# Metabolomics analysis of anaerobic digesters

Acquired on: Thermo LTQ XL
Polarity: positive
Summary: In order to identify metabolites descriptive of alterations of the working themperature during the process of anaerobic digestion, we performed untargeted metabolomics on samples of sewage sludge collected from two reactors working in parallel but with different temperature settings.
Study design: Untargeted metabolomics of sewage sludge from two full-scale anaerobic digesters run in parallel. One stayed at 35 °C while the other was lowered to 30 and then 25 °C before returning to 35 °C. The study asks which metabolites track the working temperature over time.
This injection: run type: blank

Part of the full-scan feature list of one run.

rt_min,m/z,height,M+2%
3.97,60.044,3.8e5,-
4.00,64.015,5.8e5,-
4.01,79.989,1.2e6,-
4.04,64.015,6.7e5,-
4.07,60.044,3.7e5,-
4.09,64.015,7.3e5,-
4.09,59.060,5.8e5,-
4.10,286.114,2.6e6,-
4.10,79.989,1.2e6,-
4.10,164.110,5.3e5,-
4.15,164.110,5.6e5,-
4.17,79.989,1.2e6,-
4.17,59.060,7.0e5,-
4.20,79.989,1.2e6,-
4.23,59.060,6.5e5,-
4.32,79.989,1.2e6,-
4.37,79.989,1.4e6,-
4.37,64.015,6.9e5,-
4.37,164.110,6.4e5,-
4.37,60.044,3.6e5,-
4.40,59.060,7.3e5,-
4.43,59.060,7.0e5,-
4.43,64.015,6.9e5,-
4.47,59.060,7.4e5,-
4.47,64.015,6.9e5,-
4.50,64.015,7.8e5,-
4.55,59.060,7.4e5,-
4.55,64.015,7.2e5,-
4.55,164.110,6.7e5,-
4.55,60.044,3.5e5,-
4.56,79.989,1.3e6,-
4.60,59.060,7.3e5,-
4.61,164.110,7.3e5,-
4.61,59.060,6.5e5,-
4.63,79.989,1.3e6,-
4.63,64.015,7.6e5,-
4.66,59.060,7.3e5,-
4.72,79.989,1.4e6,-
4.75,64.015,7.1e5,-
4.78,79.989,1.1e6,-
4.82,79.989,1.3e6,-
4.82,64.015,7.7e5,-
4.84,59.060,8.2e5,-
4.86,164.110,8.1e5,-
4.90,64.015,6.4e5,-
4.93,59.060,8.1e5,-
4.99,59.060,8.4e5,-
5.01,79.989,1.0e6,-
5.02,59.060,7.8e5,-
5.04,79.989,1.1e6,-
5.09,79.989,1.3e6,-
5.09,59.060,9.4e5,-
5.09,164.110,8.7e5,-
5.09,64.015,7.5e5,-
5.12,59.060,8.5e5,-
5.13,79.989,1.2e6,-
5.13,324.069,5.3e5,-
5.25,79.989,1.1e6,-
5.27,59.060,8.6e5,-
5.33,164.110,9.0e5,-
5.36,64.015,6.2e5,-
5.37,79.989,9.6e5,-
5.41,79.989,9.7e5,-
5.45,79.989,1.1e6,-
5.48,64.015,5.5e5,-
5.51,79.989,1.0e6,-
5.51,59.060,9.0e5,-
5.51,64.015,5.7e5,-
5.56,79.989,8.2e5,-
5.56,59.060,7.6e5,-
5.56,101.071,3.7e5,-
5.64,101.071,4.4e5,-
5.65,59.060,7.7e5,-
5.65,64.015,4.8e5,-
5.67,79.989,8.4e5,-
5.67,101.071,4.6e5,-
5.71,79.989,9.0e5,-
5.71,59.060,8.7e5,-
5.71,64.015,5.2e5,-
5.74,79.989,8.6e5,-
5.74,101.071,5.2e5,-
5.76,164.110,9.5e5,-
5.82,59.060,8.9e5,-
5.82,79.989,8.2e5,-
5.82,101.071,6.0e5,-
5.88,64.015,5.1e5,-
5.90,101.071,5.8e5,-
5.97,164.110,9.3e5,-
6.02,59.060,8.4e5,-
6.02,101.071,6.7e5,-
6.07,79.989,6.0e5,-
6.08,59.060,8.8e5,-
6.08,64.015,4.3e5,-
6.10,101.071,7.7e5,-
6.11,59.060,8.6e5,-
6.16,64.015,4.4e5,-
6.21,59.060,9.5e5,-
6.21,64.015,3.9e5,-
6.22,101.071,8.0e5,-
6.22,79.989,6.7e5,-
6.24,59.060,9.1e5,-
6.28,64.015,3.5e5,-
6.30,59.060,8.3e5,-
6.35,101.071,9.1e5,-
6.35,64.015,3.9e5,-
6.39,164.110,1.1e6,-
6.39,59.060,9.5e5,-
6.41,101.071,9.0e5,-
6.41,79.989,6.0e5,-
6.41,64.015,3.7e5,-
6.45,64.015,3.7e5,-
6.50,101.071,8.4e5,-
6.53,59.060,9.3e5,-
6.53,79.989,5.5e5,-
6.59,59.060,8.9e5,-
6.64,164.110,1.1e6,-
6.65,101.071,9.9e5,-
6.70,101.071,8.8e5,-
6.72,101.071,9.8e5,-
6.72,59.060,8.7e5,-
6.75,59.060,9.7e5,-
6.76,101.071,1.1e6,-
6.76,79.989,4.6e5,-
6.81,101.071,1.0e6,-
6.81,59.060,8.9e5,-
6.81,79.989,4.5e5,-
6.84,59.060,8.7e5,-
6.84,79.989,4.6e5,-
6.90,101.071,1.1e6,-
6.95,101.071,1.1e6,-
6.95,79.989,3.6e5,-
6.96,164.110,1.3e6,-
6.96,59.060,9.8e5,-
7.02,59.060,9.2e5,-
7.04,59.060,9.1e5,-
7.07,101.071,1.2e6,-
7.09,59.060,9.8e5,-
7.10,164.110,1.3e6,-
7.12,101.071,1.2e6,-
7.12,59.060,9.8e5,-
7.15,101.071,1.1e6,-
7.18,101.071,1.1e6,-
7.21,101.071,1.1e6,-
7.21,59.060,9.7e5,-
7.22,60.044,3.5e5,-
7.26,101.071,1.1e6,-
7.32,101.071,1.2e6,-
7.33,164.110,1.3e6,-
7.33,59.060,1.0e6,-
7.33,79.989,4.0e5,-
7.36,164.110,1.5e6,-
7.36,101.071,1.1e6,-
7.36,59.060,1.1e6,-
7.39,79.989,4.2e5,4
7.41,101.071,9.6e5,-
7.41,59.060,9.6e5,-
7.44,59.060,9.2e5,-
7.44,101.071,8.4e5,-
7.52,59.060,1.0e6,-
7.56,164.110,1.5e6,-
7.58,59.060,1.0e6,-
7.61,101.071,7.0e5,-
7.61,79.989,3.8e5,-
7.64,164.110,1.4e6,-
7.69,59.060,1.1e6,-
7.72,59.060,1.1e6,-
7.75,59.060,9.6e5,-
7.80,164.110,1.6e6,-
7.80,59.060,1.0e6,-
7.81,59.060,9.1e5,-
7.84,101.071,8.9e5,-
7.86,59.060,1.1e6,-
7.87,101.071,9.0e5,-
7.90,79.989,3.8e5,-
7.90,60.044,3.5e5,-
7.97,101.071,1.0e6,-
8.01,123.091,3.7e5,-
8.07,59.060,1.1e6,-
8.09,79.989,3.5e5,5
8.14,101.071,1.1e6,-
8.15,101.071,1.1e6,-
8.15,59.060,1.1e6,-
8.15,123.091,5.0e5,-
8.17,59.060,9.5e5,-
8.20,59.060,1.0e6,-
8.21,123.091,4.4e5,-
8.23,59.060,1.0e6,-
8.26,164.110,1.6e6,-
8.26,101.071,1.1e6,-
8.27,59.060,1.1e6,-
8.29,123.091,5.0e5,-
8.32,101.071,1.1e6,-
8.34,123.091,5.5e5,-
8.35,59.060,1.2e6,-
8.35,101.071,1.1e6,-
8.43,79.989,3.5e5,-
8.46,123.091,6.8e5,-
8.49,101.071,1.0e6,-
8.51,59.060,1.0e6,-
8.52,101.071,1.0e6,-
